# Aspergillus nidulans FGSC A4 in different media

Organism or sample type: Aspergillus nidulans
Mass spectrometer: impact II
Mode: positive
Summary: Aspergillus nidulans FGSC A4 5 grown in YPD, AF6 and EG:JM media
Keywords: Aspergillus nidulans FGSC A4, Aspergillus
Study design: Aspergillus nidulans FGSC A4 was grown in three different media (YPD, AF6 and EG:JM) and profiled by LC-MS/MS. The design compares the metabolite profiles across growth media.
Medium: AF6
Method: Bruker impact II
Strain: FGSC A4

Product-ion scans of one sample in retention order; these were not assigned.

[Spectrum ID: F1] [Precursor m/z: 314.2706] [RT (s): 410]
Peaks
121.094 / 614; 133.094 / 475; 137.092 / 704;
141.122 / 530; 148.928 / 999; 149.090 / 800;
151.106 / 662; 155.103 / 559; 160.985 / 662;
162.872 / 457; 164.867 / 572; 171.112 / 530;
172.857 / 523; 184.858 / 686; 186.894 / 451;
193.155 / 764; 201.864 / 463; 219.171 / 909;
226.073 / 674; 255.228 / 500; 256.263 / 590;
312.331 / 493

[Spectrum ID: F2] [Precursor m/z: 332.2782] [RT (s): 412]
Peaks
119.080 / 534; 131.079 / 747; 133.097 / 569;
135.112 / 465; 139.069 / 495; 154.118 / 490;
154.996 / 579; 160.905 / 430; 161.130 / 564;
165.869 / 410; 166.897 / 999; 167.136 / 415;
173.127 / 603; 175.144 / 583; 181.153 / 549;
190.868 / 465; 194.069 / 435; 195.132 / 554;
207.924 / 599; 243.209 / 826; 254.868 / 475;
279.230 / 544

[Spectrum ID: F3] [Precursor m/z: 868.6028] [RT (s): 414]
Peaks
171.143 / 138; 185.160 / 109; 194.110 / 399;
232.036 / 104; 268.187 / 111; 307.237 / 444;
314.106 / 106; 323.233 / 285; 324.215 / 168;
341.242 / 999; 342.249 / 176; 355.258 / 138;
370.000 / 104; 423.188 / 102; 476.353 / 163;
494.364 / 163; 495.369 / 236; 510.128 / 129;
545.143 / 145; 647.638 / 114; 658.055 / 106;
851.739 / 107

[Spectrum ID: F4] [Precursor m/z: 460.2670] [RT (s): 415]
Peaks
148.056 / 109; 153.061 / 176; 163.143 / 289;
164.029 / 91; 171.072 / 77; 181.057 / 102;
181.155 / 387; 182.158 / 73; 185.052 / 259;
197.046 / 90; 198.182 / 999; 199.067 / 440;
199.185 / 160; 203.063 / 150; 225.041 / 83;
227.062 / 136; 228.047 / 291; 239.058 / 140;
245.074 / 176; 250.177 / 95; 262.026 / 155;
295.200 / 178

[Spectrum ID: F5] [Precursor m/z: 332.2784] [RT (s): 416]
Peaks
119.081 / 397; 121.096 / 787; 123.111 / 450;
133.097 / 401; 135.075 / 382; 135.111 / 890;
137.092 / 446; 149.090 / 454; 149.128 / 564;
151.108 / 555; 153.124 / 339; 155.101 / 864;
161.128 / 397; 164.869 / 491; 169.118 / 999;
172.130 / 382; 173.130 / 390; 177.159 / 530;
183.135 / 362; 219.207 / 446; 261.219 / 804;
279.230 / 352

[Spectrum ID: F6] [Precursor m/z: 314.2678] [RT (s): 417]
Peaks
121.095 / 303; 123.112 / 296; 133.923 / 270;
135.114 / 323; 141.121 / 333; 141.955 / 363;
143.123 / 313; 149.129 / 420; 151.144 / 293;
155.102 / 999; 165.942 / 293; 169.015 / 493;
169.995 / 266; 170.967 / 286; 185.890 / 423;
192.885 / 276; 197.043 / 283; 202.849 / 316;
212.197 / 280; 226.045 / 310; 233.186 / 316;
256.263 / 353

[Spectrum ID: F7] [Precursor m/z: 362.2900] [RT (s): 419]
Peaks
128.983 / 91; 144.063 / 115; 149.128 / 89;
153.102 / 102; 155.101 / 116; 161.128 / 124;
167.939 / 91; 171.096 / 110; 176.088 / 104;
177.159 / 102; 187.091 / 145; 194.112 / 237;
196.061 / 86; 200.234 / 999; 201.239 / 159;
209.972 / 100; 225.039 / 109; 226.048 / 89;
262.107 / 97; 280.150 / 117; 320.256 / 99;
344.278 / 497

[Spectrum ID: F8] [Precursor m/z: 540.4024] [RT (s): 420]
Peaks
154.118 / 560; 170.114 / 131; 171.145 / 815;
172.130 / 81; 172.149 / 124; 182.150 / 967;
183.151 / 129; 194.110 / 166; 199.141 / 106;
199.176 / 999; 200.162 / 86; 242.046 / 115;
305.217 / 96; 325.249 / 200; 333.255 / 136;
336.252 / 274; 337.252 / 98; 351.265 / 308;
352.250 / 188; 353.280 / 218; 354.283 / 118;
369.276 / 184

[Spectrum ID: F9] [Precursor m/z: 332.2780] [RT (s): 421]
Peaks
121.096 / 644; 123.111 / 813; 125.054 / 431;
133.096 / 540; 139.108 / 546; 143.080 / 459;
149.091 / 611; 155.102 / 519; 159.112 / 890;
164.867 / 699; 166.895 / 480; 168.894 / 999;
174.123 / 535; 183.993 / 502; 186.145 / 639;
197.045 / 699; 217.191 / 764; 220.131 / 519;
225.044 / 442; 270.276 / 519; 277.217 / 770;
278.220 / 475

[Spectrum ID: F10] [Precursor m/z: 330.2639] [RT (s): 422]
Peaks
121.097 / 625; 135.075 / 612; 140.103 / 500;
147.111 / 761; 149.128 / 742; 150.096 / 481;
154.998 / 532; 155.103 / 999; 163.106 / 639;
165.087 / 588; 166.895 / 509; 169.118 / 663;
171.114 / 574; 172.858 / 700; 179.136 / 919;
180.143 / 420; 180.863 / 448; 193.117 / 514;
209.952 / 420; 225.839 / 635; 233.187 / 504;
277.213 / 658

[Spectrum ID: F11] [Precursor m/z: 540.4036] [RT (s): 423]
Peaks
154.118 / 511; 155.121 / 100; 170.112 / 60;
171.145 / 999; 172.152 / 65; 180.096 / 62;
182.151 / 190; 184.129 / 99; 199.177 / 317;
230.244 / 209; 241.191 / 66; 302.916 / 69;
309.148 / 61; 323.231 / 111; 325.249 / 171;
333.252 / 65; 334.237 / 62; 341.240 / 89;
351.264 / 139; 353.279 / 131; 354.285 / 71;
369.273 / 123

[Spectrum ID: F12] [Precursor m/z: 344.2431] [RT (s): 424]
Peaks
149.091 / 305; 153.086 / 247; 155.102 / 397;
170.114 / 306; 172.129 / 287; 175.107 / 196;
177.123 / 194; 184.128 / 189; 194.937 / 214;
204.931 / 184; 217.952 / 284; 233.150 / 189;
240.230 / 999; 241.231 / 418; 263.197 / 176;
273.181 / 179; 275.199 / 218; 279.227 / 218;
282.276 / 260; 306.278 / 529; 307.191 / 269;
325.291 / 283

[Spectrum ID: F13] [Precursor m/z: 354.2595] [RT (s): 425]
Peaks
113.073 / 126; 149.018 / 147; 177.159 / 145;
188.967 / 94; 205.964 / 93; 211.927 / 137;
224.201 / 89; 234.007 / 100; 238.213 / 113;
238.918 / 376; 239.917 / 126; 240.915 / 331;
241.192 / 87; 242.912 / 133; 254.862 / 118;
256.928 / 193; 258.928 / 137; 275.198 / 135;
277.216 / 121; 293.211 / 104; 321.222 / 138;
354.262 / 999

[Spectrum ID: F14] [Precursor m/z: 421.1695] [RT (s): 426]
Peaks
170.112 / 247; 183.997 / 259; 184.038 / 271;
185.077 / 245; 194.110 / 308; 196.038 / 315;
211.026 / 448; 212.031 / 252; 225.042 / 437;
226.049 / 999; 229.060 / 261; 230.043 / 367;
239.055 / 439; 242.046 / 266; 244.059 / 448;
247.003 / 266; 248.012 / 264; 256.061 / 868;
258.061 / 290; 262.027 / 296; 368.184 / 360;
386.202 / 278

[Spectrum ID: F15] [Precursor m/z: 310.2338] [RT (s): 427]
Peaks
121.097 / 759; 135.112 / 852; 145.096 / 680;
147.112 / 593; 151.108 / 504; 154.119 / 441;
154.998 / 500; 155.102 / 999; 157.096 / 607;
163.107 / 779; 164.868 / 632; 165.942 / 490;
177.123 / 553; 219.207 / 450; 221.146 / 460;
221.854 / 450; 223.847 / 666; 246.219 / 470;
275.200 / 568; 290.211 / 441; 293.208 / 534;
293.229 / 543

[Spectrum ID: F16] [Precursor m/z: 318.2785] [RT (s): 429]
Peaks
203.139 / 150; 219.171 / 999; 220.174 / 178

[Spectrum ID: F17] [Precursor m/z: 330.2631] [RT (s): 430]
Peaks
119.081 / 427; 121.098 / 999; 133.096 / 509;
135.076 / 473; 139.107 / 440; 147.112 / 966;
149.093 / 414; 149.127 / 624; 153.086 / 437;
155.103 / 480; 161.127 / 624; 164.869 / 539;
166.896 / 598; 170.122 / 401; 179.103 / 608;
179.139 / 592; 227.196 / 427; 254.864 / 430;
259.203 / 424; 260.055 / 496; 277.212 / 598;
293.208 / 536

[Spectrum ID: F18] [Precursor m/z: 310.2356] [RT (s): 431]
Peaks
121.096 / 577; 133.097 / 874; 135.113 / 619;
147.113 / 571; 149.093 / 839; 152.103 / 547;
155.103 / 999; 161.128 / 910; 165.123 / 767;
165.945 / 719; 168.133 / 600; 169.117 / 833;
180.864 / 559; 187.108 / 731; 191.037 / 708;
191.102 / 833; 226.074 / 660; 227.878 / 624;
235.164 / 606; 247.203 / 779; 275.201 / 963;
293.212 / 630

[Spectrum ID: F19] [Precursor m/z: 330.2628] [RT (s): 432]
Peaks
109.095 / 470; 121.097 / 674; 125.090 / 959;
135.113 / 562; 137.090 / 518; 139.106 / 562;
141.087 / 437; 149.091 / 492; 151.106 / 740;
153.123 / 603; 155.102 / 999; 159.114 / 437;
167.104 / 640; 173.128 / 551; 179.137 / 477;
190.928 / 485; 197.865 / 503; 209.830 / 448;
211.826 / 462; 227.199 / 603; 229.192 / 444;
275.198 / 462

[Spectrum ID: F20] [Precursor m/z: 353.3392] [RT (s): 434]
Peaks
121.097 / 220; 131.081 / 346; 147.075 / 280;
150.098 / 240; 151.109 / 269; 163.110 / 231;
167.103 / 300; 173.097 / 229; 175.147 / 224;
194.111 / 280; 207.097 / 773; 207.135 / 244;
214.004 / 371; 227.197 / 449; 230.035 / 220;
234.032 / 260; 261.079 / 999; 275.199 / 384;
279.090 / 395; 293.211 / 413; 321.222 / 295;
350.231 / 280

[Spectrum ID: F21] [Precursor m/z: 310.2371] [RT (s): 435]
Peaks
119.081 / 341; 125.093 / 301; 131.080 / 296;
140.102 / 266; 145.096 / 303; 149.091 / 283;
151.107 / 278; 154.118 / 253; 156.883 / 248;
162.098 / 253; 163.108 / 243; 164.869 / 271;
173.127 / 235; 175.144 / 999; 195.133 / 293;
204.990 / 268; 237.875 / 351; 261.079 / 314;
268.910 / 245; 275.202 / 240; 291.195 / 293;
293.206 / 311

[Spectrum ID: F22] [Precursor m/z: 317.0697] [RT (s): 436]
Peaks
131.080 / 33; 137.958 / 47; 149.127 / 37;
152.103 / 33; 154.963 / 53; 155.102 / 119;
155.990 / 34; 169.012 / 56; 169.118 / 32;
172.128 / 49; 182.091 / 33; 185.954 / 33;
190.015 / 32; 198.966 / 37; 203.140 / 86;
204.142 / 33; 204.932 / 54; 219.171 / 999;
220.173 / 235; 256.263 / 76; 264.027 / 32;
304.170 / 62

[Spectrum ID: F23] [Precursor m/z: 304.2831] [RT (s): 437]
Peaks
128.867 / 142; 130.919 / 180; 142.119 / 148;
148.929 / 408; 150.924 / 171; 154.998 / 146;
158.927 / 131; 167.912 / 245; 168.007 / 405;
169.013 / 167; 172.858 / 213; 173.935 / 198;
176.927 / 355; 184.864 / 158; 194.936 / 999;
200.863 / 201; 204.933 / 646; 210.077 / 199;
242.243 / 154; 245.189 / 190; 254.866 / 154;
258.144 / 224

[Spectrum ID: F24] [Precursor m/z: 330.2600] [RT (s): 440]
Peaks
155.102 / 182; 158.112 / 125; 167.102 / 154;
170.113 / 156; 172.129 / 222; 179.138 / 126;
184.129 / 121; 185.113 / 147; 188.124 / 139;
202.139 / 175; 259.204 / 257; 261.218 / 231;
275.198 / 232; 277.215 / 999; 278.218 / 147;
278.246 / 122; 279.229 / 450; 293.210 / 265;
294.241 / 462; 295.226 / 182; 296.256 / 328;
330.263 / 191

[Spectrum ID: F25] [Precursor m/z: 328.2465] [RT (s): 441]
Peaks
149.091 / 143; 155.102 / 224; 167.102 / 218;
169.118 / 139; 170.114 / 306; 172.129 / 242;
185.113 / 314; 202.139 / 338; 249.218 / 140;
259.203 / 143; 263.236 / 142; 275.198 / 248;
277.215 / 999; 278.217 / 219; 279.230 / 287;
291.194 / 236; 292.226 / 190; 293.209 / 323;
294.242 / 442; 295.226 / 148; 296.256 / 155;
325.291 / 161

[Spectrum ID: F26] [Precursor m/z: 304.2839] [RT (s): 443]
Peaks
121.022 / 240; 132.934 / 999; 147.075 / 418;
158.925 / 317; 162.873 / 258; 166.942 / 264;
172.859 / 317; 176.925 / 519; 179.103 / 445;
180.863 / 332; 184.861 / 323; 190.869 / 537;
194.936 / 866; 200.867 / 279; 204.933 / 996;
208.116 / 285; 210.076 / 249; 213.048 / 300;
228.088 / 302; 240.229 / 252; 242.246 / 350;
262.033 / 240

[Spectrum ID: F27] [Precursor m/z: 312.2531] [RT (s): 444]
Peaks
135.111 / 503; 140.990 / 422; 145.096 / 853;
147.112 / 650; 149.089 / 410; 149.128 / 467;
163.106 / 564; 163.143 / 398; 164.868 / 638;
165.019 / 581; 165.124 / 487; 171.113 / 516;
175.108 / 609; 176.146 / 443; 178.915 / 378;
183.996 / 386; 189.993 / 422; 237.879 / 386;
247.205 / 784; 256.261 / 999; 275.200 / 455;
277.214 / 589

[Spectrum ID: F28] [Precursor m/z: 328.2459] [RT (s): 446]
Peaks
119.081 / 186; 121.096 / 239; 137.090 / 201;
139.069 / 157; 140.103 / 142; 141.085 / 156;
147.112 / 221; 151.106 / 183; 154.118 / 239;
155.102 / 499; 158.148 / 160; 162.828 / 156;
164.868 / 198; 167.101 / 285; 169.118 / 234;
171.114 / 164; 179.138 / 220; 198.873 / 169;
227.198 / 548; 270.278 / 999; 275.197 / 147;
277.212 / 191

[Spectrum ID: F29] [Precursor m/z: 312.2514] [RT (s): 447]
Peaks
119.080 / 412; 131.080 / 658; 133.096 / 486;
135.076 / 432; 137.092 / 577; 145.096 / 446;
147.111 / 695; 148.928 / 358; 149.092 / 415;
151.107 / 351; 153.122 / 456; 155.102 / 999;
164.869 / 456; 165.124 / 476; 172.128 / 452;
175.144 / 722; 226.048 / 415; 233.187 / 425;
237.877 / 621; 256.262 / 557; 275.198 / 837;
277.214 / 439

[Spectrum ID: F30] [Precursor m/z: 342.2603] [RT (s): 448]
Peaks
155.101 / 139; 163.144 / 65; 170.113 / 106;
172.130 / 157; 233.224 / 88; 240.229 / 999;
241.233 / 181; 243.208 / 197; 251.235 / 62;
259.204 / 65; 261.220 / 420; 262.221 / 111;
277.214 / 76; 278.245 / 131; 279.230 / 617;
280.233 / 155; 280.262 / 65; 282.277 / 62;
291.195 / 72; 296.258 / 224; 325.254 / 180;
325.292 / 118

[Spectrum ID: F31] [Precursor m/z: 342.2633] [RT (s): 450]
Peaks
121.097 / 79; 135.112 / 59; 139.069 / 71;
147.076 / 68; 150.132 / 74; 153.122 / 96;
154.119 / 57; 155.102 / 125; 169.013 / 75;
171.095 / 63; 173.128 / 69; 176.926 / 125;
194.938 / 74; 205.117 / 78; 219.207 / 78;
240.229 / 999; 241.233 / 268; 261.217 / 132;
279.233 / 63; 280.261 / 69; 308.293 / 221;
309.298 / 61

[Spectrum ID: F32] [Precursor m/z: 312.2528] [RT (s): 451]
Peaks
119.082 / 488; 128.056 / 429; 131.079 / 549;
133.924 / 514; 135.075 / 447; 137.090 / 785;
142.118 / 418; 143.081 / 423; 147.112 / 562;
149.093 / 391; 149.128 / 447; 151.107 / 999;
155.102 / 415; 159.113 / 434; 161.128 / 477;
163.107 / 654; 163.143 / 396; 165.123 / 560;
181.117 / 672; 195.136 / 490; 254.247 / 402;
277.215 / 512

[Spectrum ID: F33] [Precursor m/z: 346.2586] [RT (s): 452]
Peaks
119.080 / 114; 121.097 / 49; 123.111 / 60;
131.080 / 86; 136.119 / 49; 141.123 / 50;
144.953 / 50; 145.095 / 162; 155.102 / 267;
157.097 / 69; 165.123 / 57; 173.128 / 67;
189.159 / 50; 191.102 / 63; 194.936 / 74;
200.160 / 74; 217.954 / 57; 227.196 / 139;
240.229 / 999; 241.233 / 194; 247.201 / 53;
308.291 / 82

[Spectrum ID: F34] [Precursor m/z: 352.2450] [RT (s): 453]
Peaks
127.088 / 70; 151.091 / 43; 172.128 / 53;
185.168 / 52; 194.111 / 44; 213.200 / 61;
227.215 / 45; 236.122 / 57; 241.232 / 57;
250.138 / 56; 251.270 / 51; 275.200 / 64;
292.225 / 113; 309.295 / 86; 311.312 / 999;
312.315 / 245; 313.314 / 56; 329.323 / 947;
330.325 / 289; 331.324 / 63; 350.230 / 141;
352.245 / 298

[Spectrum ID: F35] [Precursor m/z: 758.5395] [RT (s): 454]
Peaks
121.095 / 356; 194.111 / 999; 210.077 / 360;
222.143 / 420; 225.041 / 452; 239.056 / 406;
242.048 / 401; 254.043 / 397; 260.056 / 351;
275.200 / 401; 277.213 / 424; 284.159 / 972;
294.204 / 360; 299.230 / 429; 310.080 / 470;
368.186 / 524; 381.161 / 397; 383.184 / 397;
384.130 / 383; 416.040 / 406; 421.124 / 388;
667.015 / 502

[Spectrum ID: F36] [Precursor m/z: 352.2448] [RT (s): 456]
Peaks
127.089 / 58; 157.136 / 44; 171.151 / 51;
185.169 / 54; 186.145 / 39; 194.112 / 55;
227.216 / 47; 231.211 / 43; 236.123 / 156;
241.231 / 80; 275.199 / 71; 292.225 / 133;
293.210 / 82; 309.296 / 57; 310.235 / 40;
311.312 / 934; 312.315 / 224; 313.314 / 42;
329.322 / 999; 330.325 / 234; 350.230 / 164;
352.245 / 288

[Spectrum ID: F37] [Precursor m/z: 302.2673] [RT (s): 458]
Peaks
132.935 / 191; 146.935 / 98; 147.111 / 107;
148.930 / 105; 149.127 / 125; 152.998 / 122;
164.915 / 106; 166.942 / 108; 168.006 / 105;
172.857 / 155; 177.943 / 101; 180.864 / 124;
182.021 / 96; 184.942 / 99; 189.862 / 126;
190.867 / 109; 194.936 / 138; 204.933 / 90;
210.076 / 178; 241.214 / 999; 242.219 / 155;
256.260 / 293

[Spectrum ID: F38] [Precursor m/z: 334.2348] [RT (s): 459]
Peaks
154.003 / 502; 154.119 / 550; 161.092 / 562;
164.867 / 640; 166.004 / 562; 166.866 / 532;
169.013 / 562; 171.987 / 586; 184.907 / 658;
188.872 / 598; 211.003 / 574; 211.874 / 550;
218.976 / 544; 219.205 / 604; 227.196 / 604;
249.830 / 957; 254.863 / 778; 262.029 / 832;
267.842 / 790; 277.218 / 520; 277.838 / 999;
334.234 / 766

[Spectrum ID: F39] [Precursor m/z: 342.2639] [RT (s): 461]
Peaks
125.090 / 166; 131.925 / 147; 135.111 / 297;
142.117 / 172; 145.095 / 152; 147.112 / 198;
149.089 / 165; 153.085 / 207; 153.122 / 188;
155.101 / 362; 163.108 / 135; 163.144 / 255;
172.128 / 145; 183.134 / 223; 183.171 / 170;
233.226 / 169; 240.229 / 999; 241.234 / 285;
255.830 / 163; 259.168 / 141; 261.218 / 225;
308.293 / 167

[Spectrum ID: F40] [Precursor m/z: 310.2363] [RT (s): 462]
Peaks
125.090 / 458; 133.096 / 509; 135.075 / 598;
137.091 / 999; 143.081 / 406; 145.097 / 385;
147.112 / 385; 149.090 / 347; 151.107 / 351;
157.097 / 561; 161.127 / 500; 165.123 / 587;
169.117 / 327; 173.127 / 529; 175.107 / 341;
197.149 / 361; 231.206 / 341; 247.204 / 537;
268.262 / 902; 269.266 / 398; 275.199 / 841;
277.215 / 327

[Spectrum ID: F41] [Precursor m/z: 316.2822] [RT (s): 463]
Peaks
121.097 / 272; 131.080 / 205; 131.924 / 165;
135.076 / 150; 147.112 / 153; 149.129 / 155;
150.095 / 204; 151.105 / 199; 169.017 / 166;
172.128 / 293; 172.859 / 238; 179.138 / 218;
183.999 / 228; 186.146 / 156; 203.139 / 200;
212.057 / 181; 219.171 / 999; 255.229 / 342;
256.263 / 184; 268.261 / 716; 269.264 / 251;
313.332 / 150

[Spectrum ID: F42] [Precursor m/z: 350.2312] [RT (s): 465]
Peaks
127.088 / 64; 158.113 / 41; 171.151 / 31;
180.096 / 31; 185.168 / 38; 194.111 / 33;
199.185 / 46; 213.199 / 44; 227.217 / 56;
236.122 / 33; 241.233 / 66; 255.247 / 46;
259.241 / 41; 292.224 / 36; 309.296 / 91;
311.312 / 999; 312.314 / 194; 329.323 / 951;
330.325 / 227; 331.321 / 51; 348.215 / 60;
350.229 / 205

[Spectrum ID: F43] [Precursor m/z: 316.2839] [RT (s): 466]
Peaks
109.096 / 184; 119.081 / 236; 121.096 / 330;
123.113 / 195; 127.108 / 164; 133.096 / 440;
135.111 / 243; 147.111 / 382; 149.127 / 285;
161.128 / 415; 165.123 / 179; 179.138 / 544;
180.143 / 333; 193.153 / 162; 203.140 / 176;
217.192 / 177; 219.171 / 522; 220.175 / 180;
256.261 / 999; 268.263 / 215; 278.214 / 197;
316.285 / 187

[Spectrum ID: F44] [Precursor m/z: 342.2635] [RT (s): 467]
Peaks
133.095 / 175; 141.086 / 170; 145.096 / 257;
151.070 / 127; 151.105 / 159; 154.118 / 138;
155.103 / 192; 159.113 / 137; 161.128 / 166;
169.119 / 202; 171.112 / 139; 172.128 / 251;
173.129 / 135; 175.143 / 199; 176.926 / 166;
179.138 / 197; 233.223 / 257; 240.229 / 999;
241.233 / 213; 261.219 / 152; 279.227 / 160;
308.291 / 136

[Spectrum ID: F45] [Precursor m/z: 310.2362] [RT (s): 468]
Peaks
121.096 / 323; 131.081 / 216; 133.096 / 336;
135.075 / 175; 137.092 / 132; 145.097 / 177;
147.112 / 515; 149.128 / 154; 151.106 / 342;
155.101 / 174; 161.128 / 239; 165.122 / 248;
169.118 / 163; 171.111 / 191; 179.139 / 999;
180.143 / 135; 181.118 / 160; 193.116 / 119;
195.135 / 367; 247.202 / 262; 277.215 / 288;
293.210 / 196

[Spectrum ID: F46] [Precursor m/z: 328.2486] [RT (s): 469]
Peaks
123.075 / 430; 125.092 / 392; 133.096 / 353;
135.075 / 498; 135.112 / 353; 137.091 / 447;
147.111 / 472; 149.091 / 491; 151.107 / 750;
155.102 / 999; 161.129 / 404; 163.144 / 400;
165.123 / 700; 180.838 / 421; 181.118 / 411;
181.156 / 957; 185.129 / 477; 189.160 / 348;
193.156 / 482; 235.001 / 531; 247.205 / 357;
277.214 / 813

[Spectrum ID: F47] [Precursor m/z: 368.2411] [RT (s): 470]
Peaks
122.052 / 274; 152.137 / 290; 154.117 / 330;
155.102 / 285; 169.014 / 346; 181.119 / 264;
194.112 / 754; 196.059 / 261; 206.110 / 482;
220.127 / 362; 235.115 / 562; 243.001 / 277;
256.259 / 269; 260.206 / 264; 266.134 / 280;
268.262 / 999; 269.268 / 301; 275.201 / 349;
306.276 / 453; 308.293 / 338; 324.326 / 647;
334.231 / 341

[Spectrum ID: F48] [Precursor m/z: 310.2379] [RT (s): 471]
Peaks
119.082 / 346; 131.082 / 293; 133.096 / 595;
135.075 / 272; 135.111 / 459; 137.091 / 457;
139.070 / 493; 147.112 / 297; 155.101 / 715;
159.113 / 471; 161.091 / 347; 163.107 / 460;
165.122 / 639; 172.129 / 295; 173.128 / 270;
175.108 / 289; 179.139 / 916; 195.134 / 999;
209.116 / 386; 247.203 / 604; 275.198 / 819;
293.209 / 370

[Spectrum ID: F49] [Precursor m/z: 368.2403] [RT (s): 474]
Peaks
151.092 / 169; 152.101 / 142; 154.999 / 210;
155.102 / 274; 160.948 / 140; 165.110 / 181;
167.018 / 146; 169.013 / 189; 174.124 / 185;
193.832 / 159; 194.111 / 412; 198.029 / 196;
206.112 / 269; 210.106 / 296; 228.049 / 237;
235.114 / 170; 252.117 / 477; 255.070 / 165;
268.261 / 616; 269.262 / 172; 282.278 / 212;
308.295 / 999

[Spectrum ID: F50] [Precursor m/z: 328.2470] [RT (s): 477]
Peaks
121.096 / 98; 123.075 / 105; 131.080 / 163;
133.095 / 121; 135.076 / 144; 135.111 / 102;
137.091 / 87; 145.095 / 92; 147.076 / 84;
147.112 / 183; 149.091 / 176; 151.106 / 90;
153.124 / 141; 155.101 / 119; 163.107 / 118;
165.123 / 999; 166.126 / 79; 175.107 / 123;
179.140 / 139; 181.118 / 223; 193.154 / 113;
277.213 / 228

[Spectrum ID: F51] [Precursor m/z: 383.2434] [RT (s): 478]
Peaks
109.097 / 447; 140.984 / 622; 170.113 / 537;
171.027 / 527; 190.081 / 653; 190.154 / 492;
193.099 / 442; 194.111 / 668; 210.075 / 592;
210.107 / 668; 221.149 / 613; 239.054 / 527;
243.207 / 457; 256.811 / 512; 277.216 / 638;
292.263 / 467; 296.296 / 467; 308.197 / 929;
308.290 / 502; 334.235 / 447; 336.252 / 999;
368.278 / 467

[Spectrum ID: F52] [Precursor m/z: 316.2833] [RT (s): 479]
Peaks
119.080 / 87; 121.096 / 54; 123.112 / 112;
133.096 / 136; 135.111 / 114; 147.112 / 145;
149.127 / 97; 151.107 / 43; 155.102 / 90;
161.127 / 113; 165.123 / 69; 169.014 / 44;
175.143 / 60; 177.161 / 49; 181.154 / 54;
189.159 / 47; 217.191 / 39; 219.171 / 84;
245.223 / 110; 255.229 / 999; 256.233 / 160;
263.234 / 46

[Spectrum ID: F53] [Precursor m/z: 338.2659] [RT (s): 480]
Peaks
121.099 / 421; 123.111 / 327; 135.075 / 400;
138.120 / 275; 149.127 / 675; 154.118 / 476;
154.997 / 353; 155.101 / 727; 157.027 / 272;
159.112 / 374; 164.870 / 315; 168.133 / 339;
171.134 / 359; 172.013 / 301; 172.857 / 272;
177.122 / 280; 180.838 / 304; 183.861 / 307;
206.111 / 348; 214.803 / 266; 240.230 / 611;
338.265 / 999

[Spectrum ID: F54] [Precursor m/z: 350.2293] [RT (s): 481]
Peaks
133.096 / 98; 137.128 / 87; 190.866 / 110;
194.111 / 146; 207.098 / 112; 213.038 / 83;
218.002 / 95; 220.129 / 255; 222.142 / 85;
225.047 / 106; 225.884 / 89; 236.124 / 75;
243.876 / 96; 246.144 / 121; 247.168 / 96;
248.123 / 999; 249.128 / 140; 249.860 / 81;
270.241 / 73; 273.180 / 73; 290.170 / 99;
350.231 / 87

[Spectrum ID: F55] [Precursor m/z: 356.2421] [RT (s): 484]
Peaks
121.097 / 620; 145.097 / 406; 149.126 / 357;
151.107 / 565; 153.123 / 425; 155.101 / 748;
159.042 / 350; 159.111 / 481; 163.107 / 500;
169.118 / 735; 170.119 / 363; 177.086 / 431;
221.150 / 413; 227.197 / 385; 247.205 / 999;
254.867 / 928; 275.198 / 338; 276.204 / 419;
277.217 / 462; 283.168 / 382; 293.208 / 559;
294.211 / 400

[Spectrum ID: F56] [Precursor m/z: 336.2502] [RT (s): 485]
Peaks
121.096 / 259; 141.085 / 230; 143.965 / 241;
165.123 / 217; 166.897 / 235; 170.112 / 243;
172.858 / 217; 179.137 / 421; 188.998 / 233;
190.868 / 599; 194.866 / 230; 198.028 / 235;
232.027 / 275; 245.845 / 324; 247.864 / 534;
262.008 / 256; 281.193 / 343; 282.195 / 225;
291.208 / 261; 295.192 / 246; 332.216 / 259;
336.250 / 999

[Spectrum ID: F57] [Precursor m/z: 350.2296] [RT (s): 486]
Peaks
142.087 / 423; 151.092 / 826; 154.119 / 447;
155.102 / 418; 157.134 / 500; 172.860 / 413;
179.139 / 490; 191.100 / 668; 192.096 / 932;
205.117 / 451; 208.039 / 428; 214.997 / 476;
219.857 / 485; 227.198 / 437; 236.122 / 682;
246.144 / 596; 248.123 / 999; 254.865 / 730;
262.026 / 471; 262.138 / 648; 348.215 / 514;
350.228 / 701

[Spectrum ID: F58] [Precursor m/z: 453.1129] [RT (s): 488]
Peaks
172.128 / 380; 227.056 / 139; 239.146 / 999;
252.230 / 172; 266.207 / 137; 268.222 / 145;
268.260 / 203; 280.262 / 171; 282.981 / 150;
338.189 / 265; 400.133 / 163; 401.222 / 137;
408.176 / 145; 409.190 / 230; 409.213 / 127;
410.179 / 206; 411.208 / 384; 415.198 / 146;
419.228 / 152; 427.203 / 139; 429.219 / 202;
433.208 / 219

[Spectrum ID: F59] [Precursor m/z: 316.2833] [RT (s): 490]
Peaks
109.096 / 234; 119.081 / 179; 121.096 / 242;
123.112 / 223; 133.097 / 253; 135.111 / 560;
141.124 / 208; 145.097 / 186; 147.112 / 205;
149.092 / 177; 155.101 / 644; 155.138 / 231;
163.144 / 255; 172.129 / 241; 189.158 / 205;
219.171 / 552; 219.208 / 180; 254.282 / 434;
255.228 / 482; 261.220 / 205; 272.296 / 226;
298.308 / 999

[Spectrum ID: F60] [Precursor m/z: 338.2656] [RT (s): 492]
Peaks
121.097 / 421; 131.081 / 592; 133.096 / 404;
135.076 / 450; 139.070 / 652; 149.127 / 354;
149.934 / 351; 152.101 / 393; 155.102 / 485;
157.096 / 400; 172.128 / 584; 172.856 / 584;
177.121 / 453; 177.160 / 439; 209.879 / 344;
215.177 / 365; 220.126 / 404; 240.228 / 999;
261.183 / 379; 261.218 / 397; 282.284 / 521;
336.253 / 758
